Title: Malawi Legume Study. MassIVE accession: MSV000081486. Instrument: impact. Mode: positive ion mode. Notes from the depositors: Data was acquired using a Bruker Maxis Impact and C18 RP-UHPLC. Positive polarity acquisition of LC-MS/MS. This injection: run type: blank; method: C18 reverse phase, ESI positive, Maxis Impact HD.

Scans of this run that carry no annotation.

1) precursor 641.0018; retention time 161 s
161.020; 0.61
226.938; 0.59
240.019; 0.63
240.960; 0.53
252.995; 0.53
285.070; 0.76
290.916; 0.51
331.972; 0.51
393.965; 0.55
399.901; 0.63
400.171; 0.69
419.954; 0.57
425.103; 0.61
582.024; 1.00
602.028; 0.71
603.038; 0.84
622.011; 0.63
626.485; 0.53

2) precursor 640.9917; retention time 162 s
240.929; 0.20
270.935; 0.23
303.303; 0.30
331.127; 0.23
370.955; 0.20
380.980; 0.21
389.979; 0.22
393.969; 0.22
404.855; 0.24
452.017; 0.24
471.890; 0.25
539.281; 0.28
575.722; 0.21
582.052; 0.25
602.027; 1.00
603.013; 0.21
617.977; 0.28
622.029; 0.22

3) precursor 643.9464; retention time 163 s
204.957; 0.29
206.965; 0.28
248.911; 0.31
272.966; 0.27
316.167; 0.28
329.948; 0.29
375.950; 0.27
435.138; 0.32
463.009; 0.27
493.307; 0.31
496.896; 0.28
534.565; 0.36
582.012; 0.36
584.876; 0.27
602.027; 1.00
622.026; 0.60
640.987; 0.43
641.497; 0.70

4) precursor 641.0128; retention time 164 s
267.088; 0.59
271.118; 0.57
279.054; 0.55
291.052; 0.57
321.960; 0.57
419.058; 0.59
436.985; 0.70
483.910; 0.64
496.871; 0.57
497.738; 0.64
503.089; 0.61
517.995; 0.59
537.712; 0.82
554.528; 0.61
569.108; 1.00
573.962; 0.64
581.424; 0.64
589.524; 0.73

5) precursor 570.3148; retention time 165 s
88.039; 0.46
115.958; 0.51
246.141; 0.49
273.932; 0.49
328.830; 0.65
331.346; 0.53
347.388; 0.61
393.219; 0.46
451.259; 0.74
464.854; 0.56
472.496; 0.54
478.447; 0.67
481.449; 0.63
490.014; 1.00
520.538; 0.67
522.212; 0.47
553.954; 0.54
568.305; 0.49

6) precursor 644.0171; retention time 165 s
210.915; 0.02
231.011; 0.02
247.929; 0.02
512.999; 0.02
518.025; 0.02
544.962; 0.02
554.154; 0.02
588.469; 0.03
602.007; 0.04
603.042; 0.02
622.790; 0.02
637.948; 0.03
640.509; 0.02
640.921; 0.04
641.005; 0.08
641.503; 0.10
642.007; 0.08
644.010; 1.00

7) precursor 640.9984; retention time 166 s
173.968; 0.16
235.065; 0.13
282.009; 0.18
345.909; 0.20
351.015; 0.20
364.959; 0.13
415.149; 0.13
417.996; 0.14
438.832; 0.13
511.998; 0.21
544.951; 0.14
546.415; 0.18
563.027; 0.20
580.441; 0.19
582.018; 0.28
602.019; 0.64
619.228; 0.14
641.003; 1.00

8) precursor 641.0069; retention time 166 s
86.060; 0.18
163.148; 0.19
225.945; 0.20
311.950; 0.18
331.016; 0.21
354.155; 0.29
364.839; 0.19
377.136; 0.21
378.959; 0.19
471.194; 0.19
537.889; 0.19
540.014; 0.19
602.024; 0.88
602.559; 0.22
603.010; 0.20
617.962; 0.18
635.582; 0.21
640.999; 1.00

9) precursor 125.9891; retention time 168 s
84.960; 1.00
102.951; 0.06
102.971; 0.16
109.032; 0.03
110.973; 0.03
120.982; 0.10

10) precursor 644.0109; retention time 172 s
140.069; 0.02
204.973; 0.03
246.904; 0.03
258.058; 0.04
325.106; 0.03
359.096; 0.03
378.816; 0.03
431.493; 0.03
470.863; 0.03
492.775; 0.03
562.021; 0.04
601.983; 0.03
602.034; 0.09
618.046; 0.03
622.025; 0.05
640.999; 0.12
641.507; 0.10
644.011; 1.00

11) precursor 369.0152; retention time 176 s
126.083; 0.54
157.004; 0.50
163.150; 0.58
181.130; 0.79
184.981; 0.67
198.965; 0.52
223.098; 0.65
227.896; 0.48
247.930; 0.71
277.006; 1.00
316.944; 0.77
331.150; 0.56
338.915; 0.63
338.993; 0.50
348.339; 0.56
349.385; 0.62
360.014; 0.65
367.149; 0.50

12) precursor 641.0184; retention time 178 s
129.054; 0.33
141.963; 0.41
201.081; 0.35
290.088; 0.46
334.024; 0.45
351.102; 0.33
354.774; 0.39
377.127; 0.41
476.844; 0.35
478.529; 0.39
524.509; 0.38
533.799; 0.36
536.043; 0.36
539.998; 0.38
552.992; 0.43
602.023; 1.00
603.038; 0.36
609.055; 0.72

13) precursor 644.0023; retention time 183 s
239.051; 0.04
303.999; 0.05
341.177; 0.03
373.152; 0.03
393.970; 0.03
420.037; 0.04
437.025; 0.03
480.720; 0.03
517.939; 0.03
518.006; 0.03
540.005; 0.03
540.591; 0.03
567.992; 0.03
602.016; 0.14
622.925; 0.03
641.001; 0.15
641.277; 0.04
644.010; 1.00

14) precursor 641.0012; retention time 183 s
173.897; 0.13
203.142; 0.12
232.929; 0.10
246.959; 0.10
373.960; 0.10
378.378; 0.11
426.824; 0.16
434.075; 0.10
448.373; 0.13
451.333; 0.13
453.984; 0.11
518.013; 0.13
520.865; 0.10
578.146; 0.11
581.001; 0.11
602.028; 0.43
637.848; 0.11
641.009; 1.00

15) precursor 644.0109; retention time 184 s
212.796; 0.03
229.042; 0.02
247.940; 0.03
274.887; 0.02
318.983; 0.02
362.002; 0.02
367.866; 0.02
434.028; 0.02
447.065; 0.02
521.057; 0.02
562.008; 0.03
562.895; 0.02
602.027; 0.08
603.025; 0.02
641.004; 0.14
641.501; 0.06
642.013; 0.03
644.011; 1.00

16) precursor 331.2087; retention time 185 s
130.886; 0.04
139.000; 0.03
149.062; 0.13
151.100; 0.04
170.964; 0.03
173.039; 0.03
185.054; 0.02
189.033; 0.03
204.961; 0.02
215.013; 0.04
236.097; 0.05
243.044; 0.03
260.954; 0.04
273.161; 0.03
311.032; 0.04
327.053; 0.03
329.198; 0.13
331.209; 1.00

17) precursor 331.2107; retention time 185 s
109.104; 0.02
149.060; 0.30
150.013; 0.04
150.049; 0.02
163.118; 0.02
166.095; 0.02
188.921; 0.02
213.003; 0.02
214.910; 0.03
233.025; 0.02
235.129; 0.03
284.945; 0.02
292.109; 0.02
300.042; 0.05
307.897; 0.02
315.123; 0.02
329.191; 0.08
331.210; 1.00

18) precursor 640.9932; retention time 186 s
219.013; 0.21
230.936; 0.17
242.966; 0.18
273.952; 0.17
279.053; 0.18
302.009; 0.20
311.955; 0.27
358.234; 0.23
413.967; 0.20
437.345; 0.20
497.007; 0.33
501.922; 0.26
508.131; 0.19
542.852; 0.25
581.164; 0.17
602.020; 0.75
617.974; 0.31
640.999; 1.00

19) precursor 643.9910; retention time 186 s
140.997; 0.20
206.941; 0.19
269.153; 0.28
296.949; 0.22
366.956; 0.23
513.837; 0.35
521.471; 0.29
531.010; 0.27
560.901; 0.19
562.294; 0.21
582.038; 0.20
601.965; 0.26
602.023; 0.56
619.099; 0.23
623.275; 0.19
641.004; 1.00
641.503; 0.19
642.385; 0.19

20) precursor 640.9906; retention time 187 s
206.974; 0.34
235.993; 0.34
284.924; 0.47
355.026; 0.43
366.879; 0.30
373.953; 0.64
428.440; 0.30
464.986; 0.41
472.197; 0.33
474.019; 0.31
481.067; 0.33
517.988; 0.39
534.815; 0.39
537.017; 0.30
547.986; 0.37
602.021; 1.00
615.196; 0.31
618.013; 0.34

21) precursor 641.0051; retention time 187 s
89.061; 0.21
267.916; 0.20
293.175; 0.21
306.863; 0.23
332.958; 0.21
351.962; 0.18
368.962; 0.18
373.959; 0.19
455.970; 0.30
490.429; 0.18
494.191; 0.18
500.125; 0.20
535.099; 0.19
541.001; 0.29
560.910; 0.21
602.022; 0.40
622.030; 0.24
641.007; 1.00

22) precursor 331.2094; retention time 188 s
116.995; 0.01
148.970; 0.01
149.060; 0.07
158.926; 0.02
163.154; 0.01
200.088; 0.01
205.017; 0.01
225.074; 0.01
258.879; 0.01
259.119; 0.01
264.954; 0.01
278.027; 0.01
290.835; 0.01
310.085; 0.01
314.285; 0.01
329.192; 0.12
329.684; 0.01
331.208; 1.00

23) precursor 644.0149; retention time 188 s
224.967; 0.04
246.973; 0.04
288.991; 0.04
296.918; 0.04
331.915; 0.04
359.217; 0.04
382.048; 0.04
402.408; 0.04
424.139; 0.04
469.286; 0.04
497.226; 0.05
575.033; 0.04
602.023; 0.04
614.463; 0.04
641.011; 0.17
641.504; 0.04
642.044; 0.04
644.009; 1.00

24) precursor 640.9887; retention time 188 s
172.062; 0.23
191.078; 0.42
229.103; 0.21
277.968; 0.21
371.067; 0.22
443.858; 0.23
456.992; 0.28
474.928; 0.21
548.074; 0.32
557.814; 0.27
575.014; 0.25
599.974; 0.21
601.972; 0.43
602.019; 1.00
603.013; 0.28
612.289; 0.25
614.988; 0.28
615.032; 0.21

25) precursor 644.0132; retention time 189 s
363.663; 0.04
371.101; 0.03
400.145; 0.03
413.304; 0.03
477.048; 0.04
526.337; 0.03
538.535; 0.04
541.991; 0.03
596.201; 0.03
601.993; 0.03
617.017; 0.03
618.945; 0.03
622.026; 0.04
628.987; 0.03
641.000; 0.13
641.491; 0.04
642.012; 0.04
644.012; 1.00

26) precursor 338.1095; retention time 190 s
119.084; 0.12
136.992; 0.13
160.917; 0.12
191.111; 0.15
215.009; 0.11
225.073; 0.09
239.079; 0.09
247.956; 0.08
265.004; 0.09
279.106; 0.09
280.876; 0.13
289.130; 0.11
294.883; 0.11
294.984; 0.18
296.053; 0.08
316.001; 0.09
331.217; 0.08
338.110; 1.00

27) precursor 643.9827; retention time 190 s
186.976; 0.29
353.075; 0.27
360.885; 0.25
376.855; 0.24
417.409; 0.24
455.978; 0.33
479.992; 0.24
501.999; 0.28
538.040; 0.24
540.006; 0.36
562.014; 0.48
564.942; 0.25
602.022; 0.68
609.610; 0.24
622.035; 0.33
641.008; 1.00
641.495; 0.50
641.999; 0.34

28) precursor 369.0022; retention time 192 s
74.929; 0.77
86.097; 0.70
158.936; 0.53
183.005; 0.70
196.029; 0.74
203.972; 0.88
227.066; 0.70
252.931; 0.60
253.073; 0.56
303.181; 0.65
331.947; 1.00
333.936; 0.74
337.962; 0.56
341.116; 0.60
346.017; 0.60
347.705; 0.70
357.008; 0.74
360.023; 0.67

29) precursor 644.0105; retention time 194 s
127.978; 0.02
133.003; 0.03
183.066; 0.02
269.996; 0.02
320.990; 0.02
352.952; 0.03
376.287; 0.03
393.297; 0.02
447.010; 0.03
498.453; 0.02
517.991; 0.05
540.024; 0.02
601.964; 0.03
602.026; 0.07
641.004; 0.14
641.510; 0.02
642.063; 0.02
644.007; 1.00

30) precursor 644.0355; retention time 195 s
243.060; 0.25
247.938; 0.23
282.865; 0.15
295.791; 0.15
349.010; 0.26
399.018; 0.15
449.710; 0.23
492.810; 0.19
539.998; 0.19
560.022; 0.19
563.446; 0.16
582.010; 0.35
602.027; 0.93
603.035; 0.21
633.935; 0.15
637.781; 0.23
640.999; 1.00
641.505; 0.42

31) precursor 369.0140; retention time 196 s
147.120; 0.54
164.963; 0.54
197.049; 0.71
212.988; 0.59
247.930; 0.77
269.015; 0.68
276.936; 0.57
280.174; 0.52
283.938; 0.59
337.989; 0.61
338.006; 0.64
340.024; 0.54
347.009; 0.57
347.719; 0.91
348.708; 0.68
349.004; 1.00
356.429; 0.68
367.132; 0.70

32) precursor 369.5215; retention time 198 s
118.980; 0.55
139.075; 0.54
140.999; 0.57
181.050; 0.61
198.956; 0.66
272.004; 0.50
276.960; 0.54
298.994; 0.66
311.940; 0.57
328.002; 0.80
329.965; 0.66
338.002; 0.59
348.002; 0.54
348.701; 0.68
349.188; 0.59
358.009; 1.00
359.237; 0.70
360.016; 0.57

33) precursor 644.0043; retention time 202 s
125.991; 0.03
145.047; 0.03
186.948; 0.03
193.042; 0.03
335.016; 0.03
386.059; 0.04
542.686; 0.03
560.088; 0.03
577.969; 0.03
579.222; 0.03
602.022; 0.09
602.967; 0.03
612.407; 0.03
622.027; 0.03
641.003; 0.20
641.494; 0.07
641.904; 0.03
644.012; 1.00

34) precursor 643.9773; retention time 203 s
127.039; 0.23
221.082; 0.30
285.114; 0.24
303.997; 0.25
340.161; 0.31
387.223; 0.30
415.813; 0.41
425.082; 0.29
445.891; 0.24
488.967; 0.40
491.514; 0.28
494.257; 0.25
526.883; 0.27
596.378; 0.28
596.975; 0.24
600.832; 0.27
622.026; 0.30
641.002; 1.00

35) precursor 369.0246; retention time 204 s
131.031; 0.33
173.093; 0.36
236.894; 0.32
247.934; 0.59
260.950; 0.38
270.091; 0.34
305.321; 0.39
309.001; 0.33
334.932; 0.37
336.871; 0.40
338.013; 0.38
340.006; 0.57
346.868; 0.41
347.987; 0.41
349.007; 0.57
358.010; 0.73
360.001; 1.00
367.164; 0.37

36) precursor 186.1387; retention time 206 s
75.025; 0.16
79.021; 0.10
84.952; 0.08
85.104; 0.08
93.039; 0.09
95.085; 0.09
127.056; 0.09
127.093; 0.26
144.990; 0.10
145.105; 0.38
152.035; 0.10
162.012; 0.07
163.066; 0.07
163.114; 1.00
167.148; 0.07
174.010; 0.09
176.021; 0.07
181.127; 0.23

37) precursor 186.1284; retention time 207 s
75.025; 0.14
83.021; 0.11
84.964; 0.09
93.039; 0.09
95.014; 0.20
107.051; 0.15
127.024; 0.09
127.094; 0.27
145.103; 0.12
149.053; 0.08
158.967; 0.14
163.115; 1.00
164.116; 0.46
165.112; 0.11
176.016; 0.12
181.124; 0.24
182.952; 0.12
186.131; 0.22

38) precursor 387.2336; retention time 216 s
79.056; 0.07
99.986; 0.06
133.079; 0.06
148.061; 0.06
149.023; 0.08
163.008; 0.07
179.006; 0.05
182.060; 0.07
193.039; 0.05
245.923; 0.05
279.986; 0.07
302.820; 0.06
348.053; 0.06
361.025; 0.08
365.048; 0.06
369.272; 0.06
385.293; 0.12
387.238; 1.00

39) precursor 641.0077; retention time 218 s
186.954; 0.17
226.092; 0.17
280.083; 0.14
289.032; 0.16
293.889; 0.16
309.000; 0.18
371.972; 0.13
387.001; 0.15
422.485; 0.14
422.799; 0.14
502.556; 0.14
525.906; 0.15
552.040; 0.16
582.913; 0.13
598.862; 0.14
602.028; 0.41
602.983; 0.13
641.008; 1.00

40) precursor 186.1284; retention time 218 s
75.027; 0.15
90.113; 0.09
107.054; 0.14
121.070; 0.13
125.044; 0.09
127.094; 0.08
128.020; 0.07
129.069; 0.07
139.076; 0.09
145.106; 0.34
163.117; 1.00
164.117; 0.11
167.146; 0.08
170.960; 0.07
176.035; 0.09
181.131; 0.38
182.130; 0.09
186.132; 0.11

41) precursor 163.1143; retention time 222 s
84.960; 0.38
86.001; 0.28
98.013; 0.23
107.015; 0.34
110.010; 0.36
116.058; 0.24
116.967; 0.27
118.025; 0.27
128.042; 0.32
137.057; 0.82
137.989; 0.27
140.060; 0.69
145.018; 0.51
149.063; 1.00
151.972; 0.30
158.068; 0.32
160.071; 0.55
163.112; 0.82

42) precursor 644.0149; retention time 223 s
120.085; 0.09
197.025; 0.05
228.876; 0.05
230.051; 0.05
249.953; 0.05
290.111; 0.05
298.710; 0.05
327.999; 0.05
329.884; 0.06
338.912; 0.05
389.009; 0.05
420.796; 0.06
593.878; 0.05
594.953; 0.06
641.001; 0.16
641.468; 0.05
642.006; 0.06
644.013; 1.00

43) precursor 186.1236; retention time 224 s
79.021; 0.09
84.959; 0.10
93.035; 0.14
99.059; 0.07
107.051; 0.08
108.044; 0.09
129.935; 0.11
144.991; 0.21
145.108; 0.07
153.963; 0.07
157.067; 0.07
163.115; 1.00
164.093; 0.09
164.116; 0.10
167.072; 0.07
167.116; 0.16
181.126; 0.62
186.126; 0.21

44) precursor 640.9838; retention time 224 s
136.919; 0.70
184.077; 0.74
195.962; 0.56
231.118; 0.78
409.180; 0.74
445.413; 0.56
456.000; 1.00
538.014; 0.59
545.458; 0.63
550.416; 0.70
578.130; 0.85
579.006; 0.61
584.939; 0.59
602.509; 0.91
617.969; 0.83
630.757; 0.65
639.165; 0.61
639.230; 0.70

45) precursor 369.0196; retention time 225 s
100.965; 0.47
131.085; 0.48
133.029; 0.42
217.988; 0.66
228.914; 0.45
261.062; 0.48
305.830; 0.60
309.159; 0.45
328.736; 0.44
340.229; 0.48
341.233; 0.52
344.023; 0.61
348.999; 1.00
349.966; 0.56
352.800; 0.48
353.949; 0.60
362.061; 0.60
367.201; 0.63

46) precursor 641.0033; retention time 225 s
164.023; 0.56
212.898; 0.41
235.917; 0.54
268.929; 0.41
282.855; 0.51
284.882; 0.47
311.945; 0.68
327.146; 0.37
354.178; 0.47
374.084; 0.39
458.413; 0.53
489.012; 0.41
523.845; 0.37
562.023; 0.46
594.943; 0.46
602.025; 1.00
626.180; 0.54
636.285; 0.63

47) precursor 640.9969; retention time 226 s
120.077; 0.43
136.073; 0.41
215.125; 0.43
231.919; 0.61
258.799; 0.46
293.893; 0.45
365.131; 0.50
375.156; 0.46
420.967; 0.46
431.057; 0.54
457.515; 0.64
494.854; 0.48
523.113; 0.46
582.007; 0.54
597.239; 0.43
603.026; 0.52
603.934; 0.55
622.024; 1.00

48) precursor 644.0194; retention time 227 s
125.096; 0.03
292.942; 0.03
306.033; 0.03
371.179; 0.04
382.940; 0.04
400.908; 0.03
401.239; 0.04
463.420; 0.03
473.938; 0.03
510.860; 0.03
511.432; 0.03
524.472; 0.03
562.008; 0.04
587.995; 0.03
622.040; 0.04
641.006; 0.11
641.501; 0.04
644.011; 1.00

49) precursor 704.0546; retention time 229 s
172.896; 0.08
177.060; 0.08
207.151; 0.10
314.104; 0.08
387.906; 0.08
395.279; 0.08
440.009; 0.08
440.076; 0.11
523.966; 0.10
542.206; 0.08
566.427; 0.08
571.027; 0.08
605.015; 0.07
640.025; 0.07
644.013; 1.00
645.020; 0.10
679.025; 0.08
698.000; 0.12

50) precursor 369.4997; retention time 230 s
89.052; 0.67
111.025; 0.63
117.090; 0.55
147.117; 0.65
196.932; 0.73
212.917; 0.69
249.904; 0.63
257.202; 0.69
296.939; 1.00
297.192; 0.59
297.887; 0.73
306.085; 0.67
307.994; 0.61
319.783; 0.59
339.025; 0.65
339.996; 0.61
340.316; 0.57
357.984; 0.57

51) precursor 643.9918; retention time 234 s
201.979; 0.37
227.060; 0.45
227.913; 0.39
265.942; 0.37
288.993; 0.35
293.009; 0.37
379.955; 0.33
399.978; 0.44
423.103; 0.33
491.500; 0.36
510.980; 0.32
542.041; 0.37
553.988; 0.36
561.927; 0.39
582.016; 0.56
598.459; 0.48
599.033; 0.55
602.018; 1.00

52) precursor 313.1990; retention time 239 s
99.041; 0.03
149.060; 0.27
150.066; 0.05
155.067; 0.04
156.923; 0.03
166.914; 0.03
176.903; 0.03
200.119; 0.04
212.195; 0.04
215.019; 0.03
221.012; 0.04
222.150; 0.03
237.002; 0.04
239.990; 0.03
265.257; 0.03
306.938; 0.05
311.128; 0.07
313.197; 1.00

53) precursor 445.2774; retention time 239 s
91.054; 0.08
124.997; 0.06
169.001; 0.05
196.938; 0.05
199.119; 0.09
208.936; 0.06
248.938; 0.07
301.112; 0.06
317.047; 0.06
325.010; 0.05
379.017; 0.05
387.125; 0.05
404.097; 0.05
414.000; 0.06
423.014; 0.05
438.101; 0.05
443.311; 0.08
445.276; 1.00

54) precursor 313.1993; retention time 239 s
105.010; 0.03
105.032; 0.05
149.062; 0.16
186.926; 0.03
192.891; 0.04
206.988; 0.03
212.940; 0.04
229.083; 0.03
229.102; 0.03
264.078; 0.03
270.287; 0.03
271.132; 0.04
285.020; 0.03
285.944; 0.03
291.047; 0.03
293.070; 0.03
311.257; 0.04
313.197; 1.00

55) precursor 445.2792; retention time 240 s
162.092; 0.09
178.015; 0.05
185.031; 0.06
233.084; 0.07
239.022; 0.06
248.113; 0.05
275.128; 0.06
276.210; 0.05
277.916; 0.05
287.108; 0.05
305.036; 0.07
325.092; 0.05
383.034; 0.05
386.960; 0.06
397.019; 0.05
415.155; 0.05
443.343; 0.06
445.278; 1.00

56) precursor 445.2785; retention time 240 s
169.121; 0.03
197.944; 0.04
202.012; 0.03
205.915; 0.04
216.036; 0.02
230.849; 0.04
251.038; 0.04
271.095; 0.03
382.942; 0.03
383.076; 0.03
384.150; 0.03
394.478; 0.03
399.908; 0.03
404.042; 0.03
412.062; 0.04
431.529; 0.03
442.486; 0.03
445.275; 1.00

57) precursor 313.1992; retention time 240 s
121.067; 0.09
121.989; 0.09
136.024; 0.06
140.998; 0.08
149.057; 0.15
169.017; 0.07
171.072; 0.07
177.022; 0.06
193.124; 0.05
202.088; 0.07
239.122; 0.07
266.914; 0.07
271.146; 0.10
274.897; 0.06
293.161; 0.06
296.261; 0.06
311.153; 0.06
313.197; 1.00

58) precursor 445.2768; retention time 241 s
172.950; 0.07
203.088; 0.05
219.125; 0.07
222.960; 0.08
227.124; 0.06
266.127; 0.07
267.089; 0.06
339.147; 0.06
370.236; 0.06
397.167; 0.08
399.991; 0.07
414.315; 0.07
414.692; 0.08
416.996; 0.07
418.071; 0.07
438.071; 0.07
443.333; 0.06
445.279; 1.00

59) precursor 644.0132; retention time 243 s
142.994; 0.04
205.042; 0.04
294.919; 0.04
306.904; 0.05
334.948; 0.04
403.253; 0.04
413.004; 0.04
517.425; 0.05
518.019; 0.06
520.971; 0.04
521.989; 0.05
537.256; 0.05
539.276; 0.05
541.994; 0.05
598.926; 0.04
611.639; 0.06
640.997; 0.18
644.007; 1.00

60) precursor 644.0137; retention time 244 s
99.983; 0.03
132.918; 0.03
143.114; 0.03
166.042; 0.03
185.148; 0.03
278.976; 0.03
309.012; 0.03
357.248; 0.03
499.039; 0.03
506.972; 0.03
521.627; 0.03
599.008; 0.04
602.030; 0.04
602.986; 0.04
641.006; 0.14
641.531; 0.03
641.855; 0.03
644.010; 1.00

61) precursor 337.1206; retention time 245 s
79.018; 0.80
105.034; 0.78
146.044; 1.00
163.142; 0.55
189.009; 0.70
193.089; 0.50
203.011; 0.88
209.927; 0.80
261.038; 0.58
270.079; 0.58
299.195; 0.73
301.964; 0.53
306.012; 0.75
312.920; 0.63
324.149; 0.55
335.147; 0.65
335.189; 0.55
335.230; 0.63

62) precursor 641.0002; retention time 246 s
166.091; 0.31
173.010; 0.27
185.091; 0.21
217.964; 0.39
231.130; 0.20
254.930; 0.26
285.011; 0.21
342.969; 0.30
415.189; 0.24
431.999; 0.29
519.097; 0.20
537.006; 0.22
544.298; 0.21
579.409; 0.32
589.979; 0.22
602.028; 0.38
610.940; 0.21
641.002; 1.00

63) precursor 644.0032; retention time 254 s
116.916; 0.06
177.120; 0.12
253.051; 0.06
318.845; 0.06
334.152; 0.09
339.229; 0.07
354.974; 0.08
379.036; 0.11
391.019; 0.06
440.931; 0.08
448.879; 0.07
477.071; 0.06
514.713; 0.07
547.615; 0.08
601.270; 0.06
640.997; 0.11
641.489; 0.07
644.011; 1.00

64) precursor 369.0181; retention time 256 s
169.083; 0.44
184.971; 0.63
212.905; 0.46
225.007; 0.46
252.927; 0.83
265.125; 0.76
297.989; 0.61
313.039; 0.59
327.963; 0.52
327.986; 0.48
335.098; 0.54
343.938; 0.63
345.226; 0.50
345.398; 0.70
348.697; 1.00
358.013; 0.78
367.214; 0.48
367.284; 0.76

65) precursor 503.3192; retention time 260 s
129.102; 0.07
179.116; 0.09
246.925; 0.05
252.187; 0.07
288.849; 0.07
305.160; 0.05
324.171; 0.08
368.899; 0.07
375.074; 0.10
378.708; 0.08
399.360; 0.07
413.482; 0.08
445.483; 0.10
451.004; 0.08
462.468; 0.07
466.993; 0.06
501.051; 0.07
503.318; 1.00

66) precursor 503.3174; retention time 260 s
136.080; 0.03
208.957; 0.03
210.124; 0.02
225.022; 0.03
242.264; 0.03
250.945; 0.03
319.038; 0.03
355.833; 0.03
378.392; 0.04
382.012; 0.03
388.178; 0.03
392.871; 0.03
399.950; 0.04
412.464; 0.03
441.499; 0.04
476.948; 0.03
478.491; 0.06
503.318; 1.00

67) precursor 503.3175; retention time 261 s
113.067; 0.04
117.053; 0.04
145.016; 0.04
158.048; 0.04
173.121; 0.04
190.804; 0.07
213.994; 0.04
222.028; 0.04
262.979; 0.04
281.941; 0.04
315.041; 0.05
326.938; 0.04
360.921; 0.04
444.118; 0.05
457.132; 0.05
500.251; 0.04
501.299; 0.04
503.323; 1.00

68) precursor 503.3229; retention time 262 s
109.023; 0.04
245.127; 0.05
253.013; 0.05
314.294; 0.06
343.063; 0.05
389.863; 0.05
391.074; 0.04
406.949; 0.04
411.996; 0.05
419.946; 0.05
421.068; 0.06
422.382; 0.05
428.311; 0.05
457.997; 0.06
471.214; 0.04
488.184; 0.04
492.554; 0.06
503.320; 1.00

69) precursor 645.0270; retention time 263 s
173.041; 0.66
220.993; 0.74
233.078; 0.79
276.996; 0.76
306.892; 0.71
315.015; 0.82
345.220; 0.84
348.045; 0.79
399.025; 1.00
507.076; 0.71
526.404; 0.84
537.026; 0.68
546.935; 0.76
572.987; 0.66
577.960; 0.95
596.025; 0.92
614.891; 0.66
641.539; 0.97

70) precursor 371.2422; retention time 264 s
110.974; 0.18
121.102; 0.19
140.903; 0.20
147.119; 0.18
148.942; 0.18
245.944; 0.22
247.930; 0.74
251.960; 0.18
267.962; 0.19
339.001; 0.35
346.056; 0.19
348.004; 0.39
349.006; 0.63
355.950; 0.24
359.997; 0.19
369.012; 0.18
369.239; 0.19
371.244; 1.00

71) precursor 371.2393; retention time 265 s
123.114; 0.06
169.967; 0.05
178.014; 0.05
179.087; 0.04
223.023; 0.04
234.985; 0.04
245.936; 0.06
277.000; 0.05
279.795; 0.07
307.997; 0.05
310.965; 0.05
311.941; 0.05
330.736; 0.06
341.060; 0.06
347.930; 0.05
349.008; 0.13
352.298; 0.05
371.242; 1.00

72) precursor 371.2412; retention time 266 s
123.081; 0.03
236.980; 0.03
247.932; 0.07
276.932; 0.04
279.988; 0.03
287.992; 0.03
303.149; 0.03
323.927; 0.03
323.951; 0.03
329.202; 0.04
337.958; 0.04
349.003; 0.05
350.010; 0.04
355.248; 0.04
355.949; 0.04
360.010; 0.07
369.289; 0.03
371.241; 1.00

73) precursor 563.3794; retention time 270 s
121.095; 0.08
166.074; 0.18
172.997; 0.09
193.042; 0.09
256.885; 0.09
263.065; 0.09
420.474; 0.10
425.979; 0.10
454.836; 0.08
483.833; 0.08
499.984; 0.08
502.940; 0.10
506.390; 0.09
520.962; 0.12
539.014; 0.08
547.337; 0.12
548.916; 0.09
563.386; 1.00

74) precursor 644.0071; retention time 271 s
100.956; 0.10
111.098; 0.09
161.995; 0.09
198.000; 0.14
230.088; 0.09
259.019; 0.09
309.921; 0.10
318.065; 0.09
324.104; 0.10
391.045; 0.10
508.492; 0.11
552.982; 0.11
564.517; 0.10
570.936; 0.09
617.996; 0.09
623.651; 0.09
641.008; 0.09
644.006; 1.00
